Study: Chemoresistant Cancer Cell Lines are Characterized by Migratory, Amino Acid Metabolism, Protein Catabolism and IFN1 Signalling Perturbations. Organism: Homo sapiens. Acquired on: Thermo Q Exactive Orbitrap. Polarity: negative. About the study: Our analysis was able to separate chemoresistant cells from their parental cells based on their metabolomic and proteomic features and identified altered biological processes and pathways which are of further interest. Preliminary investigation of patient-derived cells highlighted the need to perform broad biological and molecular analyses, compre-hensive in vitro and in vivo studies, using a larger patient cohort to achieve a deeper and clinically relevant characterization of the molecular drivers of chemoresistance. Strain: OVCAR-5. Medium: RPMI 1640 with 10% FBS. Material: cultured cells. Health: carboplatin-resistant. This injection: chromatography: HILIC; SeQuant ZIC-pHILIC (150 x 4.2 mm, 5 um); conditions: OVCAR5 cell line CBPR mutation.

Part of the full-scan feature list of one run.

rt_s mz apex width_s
535 205.8057 3.7e5 9
535 171.0407 3.4e5 13
536 300.7582 1.1e6 162
536 299.7631 3.2e5 66
537 288.1087 9.2e5 15
537 292.7327 2.9e5 60
537 296.7278 2.7e5 58
537 246.8039 2.6e5 15
538 194.0455 3.9e5 12
538 404.7049 3.1e5 14
539 98.9335 1.7e6 16
539 205.8479 4.9e5 12
539 408.7016 4.4e5 16
540 130.0507 2.3e6 15
540 317.7709 1.5e6 15
540 146.9081 7.3e5 14
540 406.7033 6.4e5 14
540 148.9062 3.5e5 14
540 296.0994 2.7e5 15
541 144.0663 1.9e6 15
541 315.7729 1.1e6 15
541 137.9077 5.7e5 15
541 237.8386 4.5e5 14
541 250.8167 3.1e5 26
542 228.8385 1.5e6 15
542 319.7693 6.1e5 15
542 235.8403 4.5e5 13
542 178.8658 3.9e5 21
542 230.8361 3.1e5 16
542 288.1563 2.6e5 24
542 290.0125 2.3e5 34
543 139.9060 2.7e5 16
544 226.8404 1.4e6 16
544 176.8675 4.5e5 23
544 194.8337 4.3e5 15
545 159.8866 9.1e5 19
545 232.8512 3.8e5 27
545 186.9054 2.3e5 12
545 394.6599 3.5e5 16
545 230.8530 3.4e5 30
545 143.9186 2.8e5 18
546 161.8843 5.9e5 21
546 305.7279 4.9e5 25
546 196.8317 4.6e5 15
546 259.7824 2.6e5 16
546 198.8291 2.3e5 11
547 205.7914 3.1e5 15
547 207.8658 2.6e5 16
547 203.7951 2.3e5 13
548 141.9204 6.3e5 15
548 144.9752 4.4e5 60
549 433.1395 2.7e5 6
552 205.8678 5.9e5 18
552 205.8002 4.2e5 6
552 203.8029 4.0e5 6
552 205.8577 3.2e5 35
552 203.8596 2.6e5 13
552 294.7102 2.6e5 13
553 492.5937 4.0e5 8
553 294.8271 2.4e5 19
554 89.0242 2.1e6 73
554 133.0504 2.5e5 14
555 185.1053 8.0e5 26
555 203.8083 2.4e5 11
555 205.8116 5.9e5 158
555 216.0872 5.6e5 29
555 203.8140 4.9e5 140
555 294.7297 3.6e5 6
557 618.3525 1.4e6 14
557 142.0506 8.8e5 15
557 202.9821 2.9e5 12
558 191.9836 2.6e6 14
558 209.9495 7.6e5 12
558 190.0176 7.2e5 15
558 211.9473 7.0e5 13
558 487.3051 3.6e5 11
558 289.9169 2.5e5 13
559 309.8456 6.0e5 13
559 200.9838 4.7e5 12
559 311.8431 3.8e5 11
559 289.0304 3.4e5 9
559 110.9755 3.1e5 12
559 300.8799 2.9e5 15
559 147.0660 2.8e5 22
560 193.9818 1.3e6 13
560 287.0316 8.1e5 11
560 100.9853 7.2e5 64
560 563.3108 4.3e5 14
560 205.7999 2.5e5 5
562 205.8479 5.2e5 12
563 96.9353 2.3e6 6
563 307.8482 3.4e5 15
563 167.0574 3.4e5 60
563 231.9760 3.3e5 12
563 271.9160 2.4e5 18
566 292.1399 3.2e5 24
566 199.0721 2.4e5 17
567 141.9205 4.2e5 10
567 137.9535 2.5e5 28
568 103.0398 9.7e5 23
568 159.8866 7.2e5 18
568 203.8537 5.0e5 168
568 168.0498 3.3e5 65
568 196.8317 3.0e5 17
569 214.7976 1.7e6 46
569 321.6960 3.4e5 33
569 301.7323 3.2e5 21
569 196.0280 2.9e5 10
570 212.7999 1.1e6 49
570 323.6938 3.4e5 26
571 303.7301 6.5e5 26
571 205.8650 3.8e5 7
571 294.7296 3.3e5 11
571 203.8083 2.6e5 6
571 194.8338 2.5e5 16
572 216.7950 9.9e5 25
572 204.8381 7.9e5 194
572 205.8057 3.6e5 23
573 218.7928 2.7e5 19
574 244.0282 2.7e5 15
574 391.0712 2.5e5 11
575 257.9594 3.2e5 11
575 111.0197 2.4e5 13
576 740.4939 1.3e6 17
576 263.9676 3.6e5 13
576 616.4062 2.2e5 6
577 160.0612 2.3e6 15
577 165.0747 1.9e6 14
577 206.8362 9.2e5 158
577 585.2034 5.9e5 16
577 203.8141 4.6e5 12
577 261.9697 4.4e5 15
577 433.1393 4.1e5 18
577 591.3425 2.4e5 19
578 244.0043 5.9e5 12
578 587.2010 5.4e5 18
578 231.1232 2.7e5 19
578 246.0020 2.6e5 14
579 357.0330 3.1e5 10
579 147.0448 2.9e5 13
580 188.0561 2.1e6 14
580 355.0352 5.7e5 11
580 103.9987 3.0e5 37
580 190.0095 2.4e5 6
581 639.3771 1.1e6 4
581 258.9907 4.1e5 8
582 372.1043 3.4e5 8
582 221.8113 2.8e5 16
582 123.9063 2.7e5 14
582 121.0405 2.5e5 5
583 807.5406 4.2e5 22
583 157.1229 2.3e5 17
584 89.0335 1.4e6 6
584 128.0508 1.0e6 5
584 128.0222 6.2e5 5
584 114.0240 2.7e5 7
585 187.8575 2.9e5 19
587 89.0150 1.4e6 5
588 128.0133 3.9e5 15
588 340.9805 2.7e5 7
589 245.0773 5.5e5 13
589 374.1199 5.5e5 15
590 212.0172 4.8e5 24
590 127.9967 2.8e5 7
591 494.7293 4.2e5 15
592 455.7183 5.2e5 29
592 254.9506 4.4e5 17
592 171.0660 4.0e5 14
593 89.0130 1.1e6 6
593 221.9468 4.2e5 18
593 203.8687 3.0e5 14
593 582.3755 2.3e5 12
594 261.8854 6.5e5 29
594 370.7812 3.9e5 8
595 257.8891 2.6e6 35
595 89.0148 2.0e6 15
595 187.0972 2.9e5 22
595 89.0315 2.1e6 5
595 292.7839 4.9e5 17
595 207.9588 3.2e5 12
596 146.0456 9.3e5 10
597 92.0674 2.4e5 19
598 259.8871 2.6e6 30
598 350.8180 8.2e5 18
599 89.0461 6.6e5 11
600 268.8876 1.7e6 22
600 368.7834 1.3e6 24
600 128.0541 1.0e6 13
600 354.2026 4.2e5 25
601 330.9136 5.3e5 11
601 89.0014 4.5e5 15
602 179.9549 1.9e6 25
602 366.7854 1.8e6 26
602 282.8842 4.3e5 17
602 114.0241 3.3e5 18
603 364.7874 1.3e6 22
603 168.9563 6.3e5 19
604 266.8892 2.0e6 23
604 348.8197 1.6e6 31
604 346.8215 1.2e6 31
604 284.9401 1.0e6 11
604 370.7815 4.9e5 8
604 357.8198 4.7e5 26
605 115.0201 1.9e6 22
605 279.8509 1.9e6 19
605 422.8392 1.0e6 13
605 333.9067 8.9e5 14
605 286.9380 7.3e5 18
605 88.6018 6.2e5 6
605 188.9198 5.0e5 10
605 133.0309 3.7e5 13
605 159.0659 3.7e5 9
606 420.8405 2.1e6 15
606 418.8428 1.5e6 16
606 322.0404 1.1e6 18
606 219.0772 7.5e5 11
606 186.0537 5.4e5 17
606 128.0719 4.9e5 19
606 490.1469 4.9e5 23
607 89.0472 5.5e5 7
608 218.0666 1.1e6 33
608 457.7160 7.3e5 9
609 89.0337 2.6e6 5
609 535.2894 1.2e6 15
609 91.0398 1.2e6 5
609 87.0085 9.8e5 25
610 188.0608 1.4e6 8
610 472.0209 5.4e5 15
611 418.8951 5.9e5 19
611 217.0824 5.4e5 10
611 537.2876 4.2e5 13
611 199.1337 4.2e5 8
612 128.0151 2.1e6 7
613 252.9522 9.1e5 9
613 254.9507 4.5e5 11
613 678.2692 3.8e5 6
614 318.9154 7.0e5 6
614 280.8878 4.3e5 5
614 367.7293 3.7e5 9
615 116.0714 7.1e5 19
615 256.2359 6.3e5 7
615 452.0822 5.3e5 11
616 320.0430 8.6e5 13
616 225.0064 8.5e5 7
616 365.7309 6.0e5 10
616 226.1641 5.2e5 10
617 806.5380 1.1e6 35
617 305.9003 5.3e5 17
618 450.0855 7.2e5 16
621 430.0837 1.2e6 20
621 128.0615 1.1e6 12
621 128.0661 7.8e5 16
622 207.9673 2.4e6 59
623 409.7920 1.3e6 20
624 128.0127 2.2e6 10
624 298.8982 1.7e6 18
624 128.7717 1.6e6 11
624 127.3048 1.5e6 16
624 134.0489 1.3e6 15
624 216.9675 1.2e6 15
624 387.8307 1.0e6 11
624 409.9301 9.3e5 15
624 385.8324 7.1e5 12
624 472.0209 6.0e5 13
624 92.0674 5.4e5 34
624 511.9601 4.7e5 13
625 296.9001 1.8e6 16
625 280.0627 1.1e6 22
625 494.7290 1.3e6 24
625 496.7273 1.2e6 32
625 280.8872 6.7e5 12
625 278.8891 6.4e5 25
625 296.7452 6.3e5 10
625 204.8378 5.8e5 5
625 225.9216 5.5e5 30
625 300.8960 3.8e5 10
626 226.9370 1.9e6 31
626 228.9344 1.4e6 30
626 407.9318 9.8e5 10
626 448.0326 8.6e5 11
626 139.0069 7.1e5 21
626 205.8216 6.5e5 5
626 492.7309 6.5e5 25
626 450.0309 5.6e5 6
627 315.8692 8.9e5 21
627 212.0174 7.8e5 35
627 509.9622 5.7e5 13
627 209.9562 3.8e5 13
628 127.9955 1.7e6 8
628 209.9655 1.2e6 60
628 317.0440 6.1e5 7
629 150.0168 1.8e6 58
629 128.0571 1.6e6 15
629 226.0118 9.4e5 15
629 199.1700 5.2e5 23
630 327.8269 2.3e6 14
630 237.0909 1.4e6 14
630 152.0017 1.3e6 10
630 320.8595 1.0e6 20
630 96.9695 7.5e5 74
630 170.9964 7.4e5 20
630 689.4275 6.3e5 15
630 418.8949 6.0e5 9
630 404.8016 5.6e5 12
631 581.3738 1.2e6 43
631 470.0228 1.1e6 34
631 183.9411 3.5e5 8
632 323.8314 2.2e6 23
632 171.0660 5.5e5 25
632 91.0284 3.0e5 8
633 329.8248 7.0e5 14
633 490.1471 5.7e5 7
633 181.9433 4.2e5 9
633 199.1337 3.6e5 42
634 128.0078 6.8e5 5
634 280.7953 3.7e5 20
634 207.9590 3.7e5 6
634 367.7290 3.5e5 15
635 547.3173 4.9e5 8
635 163.0610 3.6e5 13
635 119.0348 8.5e5 16
636 205.8519 5.5e5 66
636 420.8929 2.8e5 5
637 450.0851 2.5e5 5
638 254.9505 4.8e5 8
638 185.1054 3.2e5 12
639 252.9525 9.3e5 8
639 354.2025 5.3e5 11
639 807.5405 4.2e5 10
639 115.0398 2.8e5 25
639 582.3771 2.3e5 5
640 224.8015 2.7e5 51
640 169.0978 2.5e5 13
641 204.8379 7.1e5 68
641 337.0097 6.1e5 19
641 287.7972 5.0e5 43
641 256.0935 3.8e5 20
641 325.6911 2.6e5 6
642 293.1755 6.0e5 56
642 149.0451 5.5e5 15
643 339.0079 3.7e5 19
643 405.8503 3.5e5 14
643 245.1136 2.4e5 9
643 187.0720 2.2e5 11
644 740.4941 1.5e6 21
644 116.0714 1.2e6 19
644 677.4952 9.0e5 38
644 226.1641 7.0e5 47
644 407.8481 5.7e5 15
644 227.0047 4.5e5 12
644 409.8463 3.6e5 16
644 237.1240 3.2e5 17
644 131.0848 3.1e5 13
644 128.0191 2.8e5 6
644 247.7834 2.7e5 50
644 155.0096 2.6e5 13
645 321.0514 1.6e6 8
645 452.3314 1.3e6 18
645 130.0972 6.3e5 9
645 320.9136 4.2e5 17
645 363.7327 3.1e5 16
645 298.9520 2.5e5 14
645 100.9853 6.0e5 15
645 130.0958 5.8e5 9
645 212.0079 4.7e5 15
645 130.1006 4.3e5 13
646 225.0065 1.1e6 9
646 210.0109 6.2e5 15
646 214.0065 2.8e5 14
647 137.1042 2.3e6 14
647 178.0718 1.8e6 12
647 323.1036 1.5e6 9
647 318.9159 9.5e5 15
647 316.9180 9.1e5 14
647 741.4960 7.1e5 17
647 325.8833 3.6e5 15
647 231.9804 3.1e5 10
647 238.1081 3.0e5 23
648 227.9855 1.9e6 12
648 210.0194 9.7e5 11
648 159.8865 9.4e5 24
648 372.2211 4.7e5 24
648 365.7309 4.6e5 28
648 210.0438 4.1e5 16
648 327.8814 4.1e5 12
648 208.8332 3.3e5 27
648 329.8791 3.0e5 12
649 130.0770 5.0e5 12
649 678.4992 4.7e5 15
649 249.7815 3.9e5 58
649 341.0594 3.0e5 15
649 433.1394 2.7e5 14
649 453.3343 2.4e5 15
650 515.3269 1.7e6 36
651 259.1296 5.3e5 15
652 339.0615 4.4e5 12
653 205.8116 5.3e5 44
653 238.7558 4.4e5 28
653 299.7632 3.1e5 14
653 203.8187 2.5e5 26
